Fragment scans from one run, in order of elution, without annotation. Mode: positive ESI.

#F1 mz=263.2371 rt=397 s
263.2365 = 100 / 245.2258 = 89 / 189.1633 = 17 / 175.1478 = 24 / 165.1637 = 17 /
163.1479 = 15 / 161.1323 = 26 / 149.1323 = 25 / 147.1165 = 19 / 137.1323 = 16 /
135.1166 = 27 / 133.1010 = 24 / 123.1170 = 33 / 121.1012 = 25 / 119.0856 = 27 /
109.1014 = 61 / 107.0856 = 20 / 105.0702 = 15

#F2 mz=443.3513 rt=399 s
443.3520 = 100 / 425.3423 = 59 / 407.3320 = 30 / 397.3463 = 16 / 285.1835 = 15 /
189.0907 = 24 / 161.1320 = 19 / 159.1166 = 24 / 149.1326 = 18 / 147.1164 = 23 /
139.0750 = 16 / 135.1168 = 27 / 133.1009 = 32 / 123.1171 = 18 / 121.1016 = 20 /
109.1014 = 39 / 107.0858 = 20 / 105.0701 = 16

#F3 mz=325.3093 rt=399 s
307.1906 = 23 / 289.2878 = 21 / 205.1940 = 10 / 191.1801 = 24 / 177.1637 = 27 /
163.1478 = 38 / 153.1273 = 22 / 149.1325 = 69 / 139.1115 = 24 / 137.1324 = 9 /
135.1166 = 61 / 125.0961 = 22 / 123.1166 = 25 / 121.1013 = 100 / 111.1171 = 20 /
111.0807 = 31 / 109.1013 = 47 / 107.0859 = 53

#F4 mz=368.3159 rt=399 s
326.3049 = 100 / 308.2944 = 22 / 256.2137 = 5 / 242.1987 = 5 / 183.1016 = 12 /
174.1355 = 6 / 161.1323 = 6 / 160.1199 = 6 / 159.1164 = 19 / 147.1164 = 11 /
135.1165 = 13 / 133.1013 = 14 / 123.1171 = 12 / 121.1009 = 7 / 121.0649 = 20 /
109.1015 = 14 / 107.0857 = 6 / 105.0700 = 11

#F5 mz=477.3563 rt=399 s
459.3516 = 8 / 441.3347 = 33 / 431.3515 = 45 / 423.3235 = 10 / 413.3419 = 100 /
395.3311 = 49 / 301.1813 = 8 / 283.1688 = 9 / 273.1856 = 11 / 259.1692 = 8 /
259.1326 = 8 / 177.0891 = 9 / 135.1166 = 10 / 133.1011 = 11 / 123.1169 = 13 /
111.1168 = 13 / 109.1014 = 13 / 107.0857 = 13

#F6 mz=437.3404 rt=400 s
419.3312 = 84 / 401.3422 = 34 / 255.2102 = 40 / 215.1434 = 30 / 191.1065 = 73 /
189.1637 = 29 / 187.1479 = 98 / 177.1631 = 25 / 161.1321 = 37 / 149.1327 = 28 /
147.1165 = 78 / 135.1169 = 93 / 133.1013 = 38 / 123.1170 = 44 / 121.1013 = 93 /
119.0851 = 33 / 109.1013 = 100 / 107.0856 = 36

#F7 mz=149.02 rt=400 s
149.0233 = 100 / 131.0494 = 3 / 121.1015 = 3 / 121.0285 = 16 / 111.0441 = 1 /
107.0858 = 3 / 105.0338 = 68

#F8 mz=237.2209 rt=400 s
237.2209 = 90 / 219.2104 = 100 / 177.1635 = 10 / 163.1481 = 35 / 153.1272 = 4 /
151.1477 = 7 / 149.1324 = 56 / 139.1116 = 4 / 137.1324 = 26 / 135.1167 = 75 /
125.0960 = 10 / 123.1168 = 35 / 121.1013 = 61 / 113.0960 = 4 / 111.1170 = 15 /
111.0808 = 14 / 109.1014 = 45 / 107.0858 = 34

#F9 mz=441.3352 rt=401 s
441.3317 = 67 / 423.3240 = 100 / 341.2834 = 42 / 340.2754 = 41 / 327.2671 = 6 /
323.2733 = 6 / 285.1832 = 8 / 215.1800 = 7 / 201.1637 = 6 / 191.1792 = 7 /
189.1638 = 6 / 147.1164 = 6 / 135.1168 = 7 / 133.1010 = 8 / 123.1167 = 7 /
121.1013 = 10 / 109.1015 = 8 / 107.0856 = 6

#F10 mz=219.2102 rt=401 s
219.2089 = 100 / 203.1420 = 27 / 201.1636 = 5 / 191.0585 = 4 / 177.1644 = 10 /
177.1274 = 6 / 170.1763 = 3 / 163.1479 = 27 / 161.1324 = 3 / 149.1323 = 45 /
141.0003 = 6 / 137.1324 = 14 / 135.1168 = 63 / 123.1167 = 6 / 123.0237 = 4 /
121.1013 = 55 / 109.1014 = 19 / 107.0855 = 25

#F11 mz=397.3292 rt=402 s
379.3219 = 100 / 361.3091 = 57 / 175.1475 = 15 / 171.1168 = 12 / 161.1318 = 38 /
159.1169 = 14 / 149.1325 = 27 / 147.1168 = 34 / 139.1116 = 38 / 137.1322 = 17 /
135.1169 = 27 / 133.1010 = 43 / 123.1169 = 46 / 121.1012 = 63 / 119.0854 = 41 /
109.1015 = 60 / 107.0858 = 31 / 105.0703 = 14

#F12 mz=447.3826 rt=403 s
411.3626 = 50 / 393.3513 = 100 / 253.1943 = 18 / 173.1324 = 20 / 169.0862 = 19 /
161.1322 = 19 / 159.1167 = 38 / 157.1008 = 29 / 149.1325 = 17 / 147.1171 = 25 /
145.1008 = 21 / 143.0701 = 17 / 135.1166 = 22 / 133.1012 = 19 / 123.1170 = 19 /
121.1010 = 20 / 109.1014 = 25 / 107.0858 = 17

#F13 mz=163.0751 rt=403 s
163.0751 = 57 / 145.0645 = 9 / 144.9177 = 1 / 139.9820 = 53 / 135.1163 = 2 /
135.0803 = 4 / 123.0807 = 2 / 121.9575 = 1 / 121.1017 = 2 / 121.0647 = 2 /
117.0699 = 4 / 116.9663 = 14 / 107.0861 = 4 / 105.0338 = 100

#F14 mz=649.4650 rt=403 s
649.4683 = 100 / 631.4487 = 8 / 405.2893 = 5 / 351.2140 = 60 / 335.2183 = 9 /
321.2423 = 5 / 319.2221 = 11 / 281.1354 = 30 / 251.1252 = 28 / 221.1143 = 92 /
209.1147 = 30 / 207.0992 = 33 / 195.0994 = 34 / 109.1014 = 6

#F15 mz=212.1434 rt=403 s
212.1432 = 100 / 181.1010 = 43 / 128.1674 = 3 / 120.0812 = 28

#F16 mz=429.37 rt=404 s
411.3625 = 100 / 393.3514 = 72 / 253.1945 = 23 / 189.1272 = 20 / 175.1116 = 30 /
173.1323 = 21 / 161.1323 = 21 / 159.1167 = 48 / 157.1011 = 29 / 149.1324 = 20 /
147.1166 = 30 / 145.1011 = 24 / 135.1167 = 26 / 133.1010 = 30 / 123.1169 = 26 /
121.1012 = 22 / 109.1015 = 35 / 107.0858 = 24

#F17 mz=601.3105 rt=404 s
601.3108 = 60 / 545.2476 = 20 / 527.2374 = 29 / 501.2576 = 8 / 499.2424 = 58 /
471.1752 = 20 / 445.1941 = 4 / 443.1797 = 15 / 427.1846 = 4 / 425.1698 = 5 /
397.1023 = 4 / 369.1065 = 4 / 315.0962 = 100 / 259.0338 = 41 / 215.0439 = 4 /
213.0282 = 5 / 179.0676 = 19 / 177.0285 = 5

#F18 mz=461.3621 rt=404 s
443.3514 = 99 / 425.3433 = 100 / 415.3567 = 49 / 397.3470 = 92 / 379.3346 = 44 /
285.1844 = 43 / 201.0287 = 60 / 200.0264 = 62 / 199.1480 = 43 / 199.0235 = 82 /
149.1328 = 44 / 145.1011 = 94 / 135.1167 = 55 / 133.1012 = 52 / 123.1170 = 45 /
121.1015 = 62 / 109.1015 = 94 / 107.0860 = 63

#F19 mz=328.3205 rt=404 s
328.3202 = 7 / 311.2933 = 100 / 310.3097 = 36 / 238.9399 = 5 / 111.1168 = 10 /
109.1013 = 12

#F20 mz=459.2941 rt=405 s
447.3452 = 1 / 251.1636 = 2 / 217.0339 = 18 / 207.1743 = 2 / 199.0235 = 100 /
181.0122 = 1 / 171.0286 = 11 / 153.0180 = 9 / 127.0389 = 24 / 125.0233 = 1 /
109.0285 = 2

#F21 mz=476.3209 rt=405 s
441.3262 = 4 / 313.2732 = 3 / 283.2623 = 2 / 273.0978 = 3 / 217.0340 = 24 /
199.0235 = 100 / 181.0132 = 2 / 171.0283 = 7 / 153.0179 = 5 / 127.0390 = 16

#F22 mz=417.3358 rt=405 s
399.3257 = 100 / 381.3140 = 54 / 363.3028 = 35 / 353.3201 = 23 / 287.2000 = 30 /
269.1903 = 28 / 255.1738 = 25 / 173.0952 = 23 / 159.1167 = 30 / 149.1325 = 25 /
147.1165 = 31 / 145.1010 = 46 / 135.1169 = 36 / 131.0857 = 24 / 123.1168 = 31 /
121.1010 = 30 / 109.1014 = 57 / 107.0857 = 37

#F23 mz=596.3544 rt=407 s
393.1295 = 2 / 375.1202 = 3 / 347.1248 = 4 / 337.0667 = 3 / 319.0568 = 13 /
293.1151 = 2 / 291.0628 = 3 / 275.0668 = 3 / 262.9947 = 100 / 244.9844 = 10 /
237.0517 = 9 / 234.9999 = 17 / 219.0049 = 10 / 216.9889 = 2 / 199.0001 = 1 /
180.9894 = 63 / 162.9791 = 3 / 152.9945 = 4

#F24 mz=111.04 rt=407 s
106.0151 = 72 / 102.9565 = 100

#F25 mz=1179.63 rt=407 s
601.3104 = 100 / 545.2477 = 18 / 527.2374 = 28 / 501.2605 = 4 / 499.2424 = 28 /
471.1747 = 13 / 445.1971 = 1 / 443.1805 = 6 / 427.1852 = 1 / 315.0962 = 46 /
259.0336 = 12 / 179.0680 = 4 / 131.0860 = 1

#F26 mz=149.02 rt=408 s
149.0232 = 100 / 131.0858 = 1 / 131.0492 = 2 / 121.1011 = 2 / 121.0285 = 16 /
111.0443 = 1 / 107.0858 = 2 / 105.0703 = 1 / 105.0337 = 52

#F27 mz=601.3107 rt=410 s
601.3107 = 60 / 545.2484 = 24 / 527.2365 = 32 / 501.2571 = 9 / 499.2426 = 71 /
471.1752 = 20 / 453.1672 = 2 / 443.1800 = 17 / 427.1847 = 3 / 425.1707 = 3 /
399.1877 = 2 / 397.1025 = 2 / 369.1064 = 3 / 315.0962 = 100 / 259.0337 = 42 /
213.0280 = 4 / 179.0677 = 22 / 177.0281 = 3

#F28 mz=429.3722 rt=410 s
429.3731 = 48 / 411.3619 = 100 / 393.3512 = 80 / 299.2364 = 13 / 295.2414 = 18 /
271.2052 = 18 / 253.1945 = 20 / 175.1117 = 27 / 173.1323 = 13 / 159.1167 = 24 /
149.1324 = 16 / 147.1167 = 17 / 145.1010 = 13 / 135.1167 = 16 / 123.1170 = 13 /
121.1012 = 15 / 109.1014 = 24 / 107.0858 = 17

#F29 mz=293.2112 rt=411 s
293.2115 = 52 / 275.2002 = 12 / 247.2074 = 6 / 223.1327 = 20 / 177.1269 = 11 /
165.1270 = 6 / 163.1114 = 27 / 159.1166 = 7 / 151.1116 = 100 / 149.0960 = 18 /
137.0962 = 11 / 135.1168 = 6 / 133.1012 = 6 / 131.0855 = 7 / 121.1014 = 7 /
119.0856 = 6 / 111.0807 = 5 / 109.1015 = 6

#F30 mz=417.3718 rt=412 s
399.3618 = 100 / 381.3518 = 52 / 241.1942 = 10 / 213.1638 = 14 / 201.1632 = 13 /
187.1479 = 13 / 177.1271 = 9 / 173.1323 = 10 / 161.1321 = 11 / 159.1167 = 31 /
149.1324 = 10 / 147.1166 = 12 / 145.1010 = 12 / 135.1167 = 12 / 133.1011 = 10 /
123.1169 = 10 / 109.1014 = 16 / 105.0702 = 11

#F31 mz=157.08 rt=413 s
157.0838 = 53 / 142.0776 = 3 / 139.1119 = 12 / 139.0756 = 3 / 133.9746 = 20 /
121.1012 = 3 / 116.9717 = 2 / 115.9642 = 100 / 111.1170 = 3 / 111.0804 = 3

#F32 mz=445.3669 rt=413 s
445.3714 = 91 / 427.3574 = 100 / 409.3474 = 69 / 385.3474 = 45 / 381.3528 = 47 /
191.1066 = 31 / 163.1479 = 30 / 159.1167 = 39 / 149.1321 = 40 / 147.1163 = 35 /
145.1010 = 52 / 135.1168 = 50 / 133.1011 = 40 / 123.1166 = 42 / 121.1014 = 31 /
111.1169 = 36 / 109.1013 = 44 / 107.0857 = 37

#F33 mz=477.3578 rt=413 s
459.3479 = 12 / 441.3379 = 13 / 431.3517 = 25 / 413.3409 = 82 / 399.3253 = 100 /
371.3299 = 9 / 369.3517 = 9 / 367.3352 = 9 / 353.3200 = 21 / 301.2153 = 8 /
273.1852 = 12 / 259.1685 = 8 / 245.1537 = 9 / 191.1065 = 8 / 177.0908 = 13 /
131.0856 = 9 / 111.1169 = 10 / 109.1014 = 12

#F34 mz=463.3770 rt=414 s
427.3569 = 79 / 409.3468 = 100 / 385.3466 = 47 / 381.3516 = 94 / 321.2395 = 40 /
275.2728 = 49 / 163.1478 = 37 / 161.1323 = 33 / 159.1170 = 40 / 149.1324 = 35 /
147.1164 = 40 / 145.1011 = 47 / 135.1167 = 43 / 133.1011 = 39 / 123.1168 = 36 /
121.1012 = 37 / 111.1171 = 37 / 109.1014 = 51

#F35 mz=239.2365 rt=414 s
221.0070 = 1 / 193.1578 = 2 / 163.0750 = 6 / 137.1319 = 3 / 134.9785 = 1 /
123.1169 = 27 / 111.1169 = 3 / 109.1014 = 100 / 105.0339 = 9

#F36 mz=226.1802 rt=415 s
226.1795 = 33 / 209.1540 = 20 / 208.1692 = 9 / 191.1427 = 28 / 180.1747 = 22 /
173.1322 = 100 / 163.1480 = 35 / 149.1322 = 30 / 147.1169 = 17 / 145.1010 = 10 /
135.1169 = 8 / 131.0854 = 48 / 121.1013 = 29 / 117.0699 = 8 / 111.0810 = 12 /
109.1010 = 13 / 107.0858 = 58 / 105.0702 = 10

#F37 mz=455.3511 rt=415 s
437.3408 = 100 / 419.3301 = 14 / 395.3311 = 13 / 299.2006 = 8 / 257.1894 = 5 /
255.2100 = 6 / 231.2100 = 7 / 191.1428 = 13 / 183.1015 = 9 / 149.1322 = 18 /
147.1166 = 5 / 135.1166 = 7 / 133.1009 = 6 / 123.1169 = 7 / 121.1013 = 11 /
119.0857 = 5 / 109.1014 = 9 / 107.0857 = 6

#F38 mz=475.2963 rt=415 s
419.2347 = 1 / 363.1714 = 90 / 307.1088 = 100 / 251.0462 = 47

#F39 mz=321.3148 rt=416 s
321.3145 = 100 / 303.3040 = 71 / 247.2420 = 8 / 233.2253 = 9 / 205.1946 = 11 /
191.1789 = 12 / 177.1636 = 13 / 163.1482 = 21 / 149.1322 = 26 / 137.1323 = 17 /
135.1167 = 51 / 125.1324 = 13 / 123.1170 = 36 / 121.1012 = 56 / 111.1171 = 45 /
111.0808 = 9 / 109.1014 = 69 / 107.0858 = 26

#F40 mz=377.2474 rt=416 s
377.2465 = 1 / 331.2149 = 56 / 313.2044 = 100 / 295.1935 = 18

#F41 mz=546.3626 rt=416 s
447.3455 = 2 / 325.1277 = 7 / 307.1164 = 8 / 297.1333 = 7 / 279.1223 = 11 /
269.0652 = 27 / 251.0546 = 100 / 241.0700 = 6 / 233.0438 = 5 / 225.0755 = 2 /
223.0597 = 34 / 207.0650 = 21 / 205.0492 = 10 / 195.0650 = 5 / 179.0702 = 11 /
177.0543 = 10 / 169.0491 = 3 / 151.0754 = 3

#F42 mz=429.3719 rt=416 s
411.3641 = 67 / 393.3513 = 100 / 383.3667 = 34 / 253.1946 = 42 / 239.1794 = 27 /
201.1633 = 27 / 161.1326 = 27 / 159.1165 = 34 / 157.1011 = 45 / 149.1324 = 28 /
147.1169 = 38 / 145.1012 = 29 / 135.1167 = 35 / 133.1013 = 39 / 121.1014 = 26 /
109.1014 = 49 / 107.0857 = 33 / 105.0702 = 31

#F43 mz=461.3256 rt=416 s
443.3113 = 69 / 415.3172 = 74 / 401.3039 = 100 / 383.2938 = 95 / 289.1785 = 48 /
285.1844 = 60 / 261.1479 = 100 / 257.1524 = 43 / 247.1323 = 44 / 243.1375 = 86 /
229.1218 = 50 / 215.1061 = 63 / 201.0910 = 53 / 189.0909 = 57 / 135.1167 = 55 /
121.1012 = 45 / 111.1169 = 67 / 109.1014 = 71

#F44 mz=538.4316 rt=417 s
497.3480 = 4 / 497.2785 = 100 / 472.6987 = 2 / 445.4084 = 2 / 441.2162 = 21 /
411.9888 = 2 / 301.0608 = 2 / 283.2625 = 40 / 283.2332 = 3 / 261.9507 = 2 /
261.0401 = 2 / 252.8371 = 2 / 146.8613 = 2 / 133.0857 = 2 / 121.1007 = 2 /
106.0988 = 2

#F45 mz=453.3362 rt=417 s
453.3368 = 93 / 435.3256 = 40 / 357.2418 = 48 / 263.1625 = 24 / 217.1943 = 29 /
203.1791 = 91 / 191.1793 = 34 / 189.1632 = 30 / 177.1637 = 24 / 161.1325 = 30 /
147.1169 = 25 / 135.1166 = 36 / 133.1011 = 39 / 123.1168 = 33 / 121.1013 = 100 /
119.0857 = 52 / 109.1014 = 80 / 107.0857 = 64

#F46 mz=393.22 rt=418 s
375.3213 = 2 / 365.1985 = 3 / 347.1875 = 54 / 329.1769 = 100 / 327.1620 = 26 /
325.1453 = 6 / 311.1664 = 16 / 309.1505 = 32 / 307.1344 = 11 / 253.1947 = 2 /
157.1008 = 3 / 155.0105 = 3 / 151.0282 = 16 / 150.0266 = 28 / 149.0232 = 33 /
135.1165 = 2 / 133.1004 = 2 / 109.1014 = 5

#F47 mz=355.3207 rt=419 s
319.2994 = 30 / 308.8991 = 28 / 301.2868 = 9 / 291.3048 = 13 / 285.0099 = 32 /
175.1484 = 9 / 151.1476 = 11 / 149.1320 = 12 / 147.1165 = 9 / 137.1323 = 13 /
135.1166 = 26 / 127.1119 = 9 / 125.1326 = 13 / 123.1165 = 44 / 121.1012 = 32 /
113.0961 = 10 / 111.1170 = 49 / 109.1014 = 100

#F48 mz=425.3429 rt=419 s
425.3412 = 100 / 407.3270 = 31 / 217.1946 = 22 / 203.1793 = 23 / 191.1793 = 48 /
189.1640 = 37 / 161.1321 = 95 / 159.1167 = 34 / 149.1325 = 33 / 147.1167 = 31 /
137.1323 = 44 / 135.1168 = 47 / 133.1010 = 50 / 123.1168 = 38 / 121.1014 = 44 /
119.0858 = 25 / 109.1014 = 75 / 107.0857 = 36

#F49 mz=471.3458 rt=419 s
471.3461 = 100 / 453.3359 = 51 / 435.3258 = 22 / 425.3409 = 21 / 411.3246 = 17 /
299.2007 = 18 / 217.1943 = 16 / 203.1795 = 20 / 191.1793 = 21 / 161.1323 = 17 /
149.1323 = 15 / 137.1324 = 15 / 135.1167 = 19 / 133.1012 = 17 / 123.1170 = 20 /
121.1011 = 31 / 109.1012 = 38 / 107.0857 = 22

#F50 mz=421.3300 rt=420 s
385.3084 = 24 / 375.3258 = 53 / 275.2728 = 100 / 245.1532 = 37 / 235.1688 = 39 /
221.1526 = 19 / 217.1582 = 20 / 199.1479 = 31 / 185.1319 = 20 / 181.1221 = 25 /
171.1167 = 19 / 163.1480 = 26 / 149.1322 = 33 / 135.1168 = 83 / 123.1171 = 25 /
121.1013 = 41 / 109.1013 = 38 / 107.0858 = 26

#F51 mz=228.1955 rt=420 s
211.1696 = 7 / 193.1577 = 29 / 175.1480 = 100 / 163.9648 = 5 / 151.1483 = 14 /
151.1112 = 7 / 149.1324 = 6 / 147.1167 = 14 / 137.0958 = 7 / 135.1168 = 6 /
133.1015 = 34 / 123.1165 = 8 / 123.0806 = 8 / 119.0857 = 23 / 115.0756 = 5 /
111.0809 = 7 / 109.1014 = 85 / 105.0702 = 7

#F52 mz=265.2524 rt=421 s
265.2523 = 100 / 247.2417 = 59 / 191.1795 = 10 / 177.1637 = 15 / 165.1635 = 11 /
163.1480 = 21 / 153.1273 = 6 / 151.1483 = 11 / 149.1323 = 41 / 137.1322 = 12 /
135.1168 = 52 / 125.0964 = 6 / 123.1169 = 21 / 121.1013 = 50 / 111.1170 = 26 /
111.0805 = 8 / 109.1014 = 47 / 107.0858 = 20

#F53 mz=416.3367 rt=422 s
381.3009 = 1 / 363.2876 = 1 / 257.2477 = 1 / 239.2363 = 13 / 221.2253 = 2 /
165.1633 = 1 / 151.1478 = 1 / 143.0702 = 64 / 137.1324 = 4 / 131.0701 = 1 /
125.1326 = 2 / 125.0598 = 100 / 123.1168 = 8 / 115.0755 = 8 / 113.0599 = 4 /
111.1168 = 2 / 109.1014 = 14

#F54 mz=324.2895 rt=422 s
265.2521 = 49 / 247.2417 = 100 / 191.1792 = 32 / 181.1585 = 19 / 177.1636 = 36 /
167.1428 = 26 / 163.1479 = 52 / 153.1273 = 36 / 149.1324 = 64 / 139.1116 = 39 /
135.1168 = 75 / 125.0962 = 31 / 123.1168 = 22 / 121.1013 = 59 / 111.1169 = 28 /
111.0806 = 23 / 109.1014 = 42 / 107.0859 = 36

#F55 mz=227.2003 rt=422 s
227.1998 = 100 / 209.1892 = 6 / 209.1536 = 6 / 191.1792 = 26 / 167.1426 = 5 /
153.1264 = 8 / 151.1117 = 12 / 149.1325 = 16 / 139.1116 = 12 / 135.1165 = 29 /
127.1116 = 5 / 125.0960 = 20 / 123.1170 = 5 / 123.0804 = 7 / 121.1015 = 24 /
111.1172 = 6 / 109.1014 = 33 / 107.0858 = 16

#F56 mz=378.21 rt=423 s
355.1924 = 100 / 353.1766 = 12 / 351.1620 = 1 / 337.1817 = 89 / 335.1661 = 80 /
333.1510 = 12 / 331.1359 = 1 / 257.0830 = 4 / 255.0671 = 3 / 237.0571 = 3

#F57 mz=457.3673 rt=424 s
439.3587 = 100 / 421.3465 = 81 / 249.1840 = 30 / 219.1749 = 51 / 205.1582 = 28 /
201.1631 = 89 / 191.1796 = 35 / 189.1631 = 37 / 187.1481 = 31 / 161.1323 = 38 /
149.1326 = 29 / 137.1328 = 33 / 135.1169 = 37 / 123.1170 = 38 / 121.1016 = 61 /
119.0857 = 31 / 109.1012 = 89 / 107.0860 = 50

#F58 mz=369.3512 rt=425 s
369.3512 = 100 / 259.2417 = 22 / 243.2106 = 19 / 215.1789 = 24 / 203.1795 = 17 /
189.1638 = 19 / 175.1478 = 44 / 161.1323 = 85 / 149.1323 = 31 / 147.1166 = 95 /
135.1167 = 56 / 133.1010 = 22 / 123.1168 = 31 / 121.1010 = 21 / 119.0857 = 18 /
109.1014 = 62 / 107.0857 = 16 / 105.0700 = 19

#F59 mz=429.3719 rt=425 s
411.3618 = 68 / 393.3519 = 69 / 275.2729 = 66 / 253.1933 = 37 / 177.1636 = 27 /
163.1478 = 45 / 159.1166 = 44 / 157.1008 = 41 / 149.1324 = 31 / 147.1163 = 30 /
145.1013 = 30 / 135.1166 = 100 / 133.1009 = 28 / 123.1168 = 35 / 121.1012 = 58 /
111.1170 = 27 / 109.1012 = 50 / 107.0858 = 29

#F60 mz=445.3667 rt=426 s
427.3591 = 93 / 409.3467 = 100 / 343.3348 = 41 / 269.1892 = 53 / 191.1059 = 47 /
163.1475 = 48 / 159.1165 = 58 / 149.1325 = 58 / 147.1169 = 62 / 145.1010 = 46 /
135.1166 = 63 / 123.1169 = 41 / 121.1013 = 73 / 119.0854 = 39 / 111.1167 = 37 /
109.1013 = 95 / 107.0858 = 61 / 105.0703 = 43

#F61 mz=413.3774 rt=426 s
413.3777 = 31 / 395.3672 = 100 / 255.2103 = 18 / 241.1947 = 13 / 215.1790 = 11 /
213.1635 = 22 / 201.1635 = 17 / 187.1479 = 14 / 173.1322 = 23 / 161.1323 = 20 /
159.1166 = 43 / 147.1166 = 20 / 145.1010 = 14 / 135.1167 = 12 / 133.1011 = 17 /
109.1014 = 17 / 107.0858 = 11 / 105.0701 = 15

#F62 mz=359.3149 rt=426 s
341.3054 = 100 / 285.2778 = 8 / 267.2676 = 5 / 205.8953 = 4 / 189.9229 = 4 /
137.1322 = 17 / 125.1328 = 4 / 123.1169 = 49 / 121.1014 = 4 / 113.0967 = 3 /
111.1171 = 46 / 109.1013 = 98

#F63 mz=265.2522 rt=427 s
265.2525 = 100 / 247.2414 = 59 / 177.1638 = 19 / 165.1630 = 7 / 163.1478 = 18 /
151.1472 = 7 / 149.1324 = 33 / 149.0228 = 5 / 139.1117 = 5 / 137.1324 = 18 /
135.1168 = 61 / 125.1320 = 5 / 123.1169 = 24 / 121.1013 = 47 / 111.1172 = 24 /
111.0808 = 8 / 109.1016 = 37 / 107.0856 = 23

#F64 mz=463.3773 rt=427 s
445.3682 = 55 / 427.3568 = 100 / 343.3358 = 66 / 341.3185 = 58 / 191.1063 = 70 /
189.1636 = 45 / 163.1478 = 44 / 161.1324 = 47 / 159.1168 = 59 / 149.1322 = 73 /
147.1166 = 76 / 145.1009 = 52 / 135.1167 = 61 / 133.1012 = 48 / 123.1167 = 50 /
121.1012 = 70 / 109.1013 = 80 / 107.0857 = 55

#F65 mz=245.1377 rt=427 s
245.1370 = 34 / 240.1368 = 3 / 227.1792 = 28 / 227.1262 = 3 / 189.1121 = 56 /
171.1014 = 14 / 161.1317 = 4 / 149.1323 = 5 / 145.1006 = 3 / 143.0851 = 5 /
135.1164 = 4 / 135.0800 = 9 / 125.0961 = 100 / 121.1011 = 12 / 109.1013 = 5 /
107.0857 = 17

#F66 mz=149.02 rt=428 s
149.0232 = 100 / 131.0490 = 3 / 121.1014 = 2 / 121.0285 = 18 / 111.0443 = 1 /
107.0860 = 2 / 105.0338 = 56

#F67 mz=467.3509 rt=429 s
467.3500 = 38 / 407.3303 = 24 / 269.2259 = 62 / 215.1789 = 17 / 201.1634 = 73 /
199.1479 = 20 / 189.1635 = 29 / 187.1479 = 100 / 175.1479 = 85 / 173.1322 = 19 /
159.1165 = 18 / 151.1115 = 33 / 145.1011 = 16 / 133.1011 = 18 / 123.1169 = 22 /
121.1013 = 19 / 119.0857 = 19 / 109.1014 = 37

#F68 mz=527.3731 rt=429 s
486.3618 = 17 / 407.3306 = 19 / 389.3191 = 16 / 269.2260 = 58 / 215.1789 = 21 /
213.1636 = 15 / 201.1636 = 64 / 199.1475 = 16 / 189.1635 = 34 / 187.1479 = 100 /
175.1479 = 68 / 173.1323 = 18 / 161.1323 = 14 / 159.1167 = 15 / 151.1116 = 68 /
123.1167 = 25 / 121.1012 = 16 / 109.1014 = 33

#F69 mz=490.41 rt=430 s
455.3729 = 86 / 313.2731 = 100 / 313.2186 = 3 / 302.7400 = 3 / 257.2471 = 4 /
239.2366 = 29 / 217.1432 = 55 / 199.1331 = 28 / 185.1169 = 9 / 143.1064 = 13 /
137.1324 = 4 / 125.0963 = 59 / 123.1171 = 12 / 111.1171 = 3 / 109.1014 = 21 /
107.0855 = 18

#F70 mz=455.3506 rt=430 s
455.3521 = 38 / 437.3408 = 91 / 395.3309 = 38 / 377.3197 = 27 / 231.1376 = 24 /
217.1584 = 24 / 215.1431 = 27 / 191.1791 = 45 / 189.1635 = 23 / 187.1479 = 64 /
161.1322 = 33 / 137.1324 = 100 / 135.1167 = 24 / 125.0960 = 29 / 123.1170 = 46 /
121.1013 = 29 / 109.1014 = 58 / 107.0858 = 33

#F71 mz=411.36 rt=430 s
411.3635 = 100 / 393.3513 = 86 / 253.1947 = 22 / 211.1478 = 18 / 173.1321 = 19 /
161.1322 = 26 / 159.1167 = 41 / 157.1011 = 30 / 147.1165 = 23 / 145.1013 = 23 /
137.1322 = 17 / 135.1168 = 23 / 133.1011 = 22 / 123.1171 = 18 / 121.1013 = 25 /
119.0857 = 17 / 109.1014 = 33 / 107.0857 = 18

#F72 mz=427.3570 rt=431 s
427.3620 = 100 / 409.3460 = 72 / 217.1947 = 29 / 205.1949 = 28 / 203.1790 = 33 /
191.1793 = 35 / 189.1634 = 46 / 177.1637 = 49 / 175.1477 = 26 / 163.1476 = 30 /
149.1327 = 32 / 137.1325 = 39 / 135.1168 = 39 / 133.1012 = 29 / 123.1167 = 42 /
121.1013 = 59 / 109.1014 = 88 / 107.0858 = 38

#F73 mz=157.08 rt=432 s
157.0834 = 34 / 139.1114 = 9 / 139.0750 = 2 / 133.9744 = 18 / 129.0702 = 1 /
115.9642 = 100 / 111.1171 = 1 / 111.0803 = 2

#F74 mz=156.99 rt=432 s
139.1118 = 5 / 139.0746 = 2 / 133.9746 = 21 / 121.1011 = 2 / 116.9720 = 1 /
115.9642 = 100 / 111.1168 = 1

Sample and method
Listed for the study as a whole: Homo sapiens, Felis catus
MS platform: qExactive
Preparation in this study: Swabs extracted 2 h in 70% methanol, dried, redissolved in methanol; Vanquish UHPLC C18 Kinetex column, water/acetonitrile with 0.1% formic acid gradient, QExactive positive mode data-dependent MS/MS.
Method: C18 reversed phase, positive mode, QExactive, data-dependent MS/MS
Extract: 70% methanol swab extract
Title: Fermentation Festival Samples GNPS
Tags: Fermentation
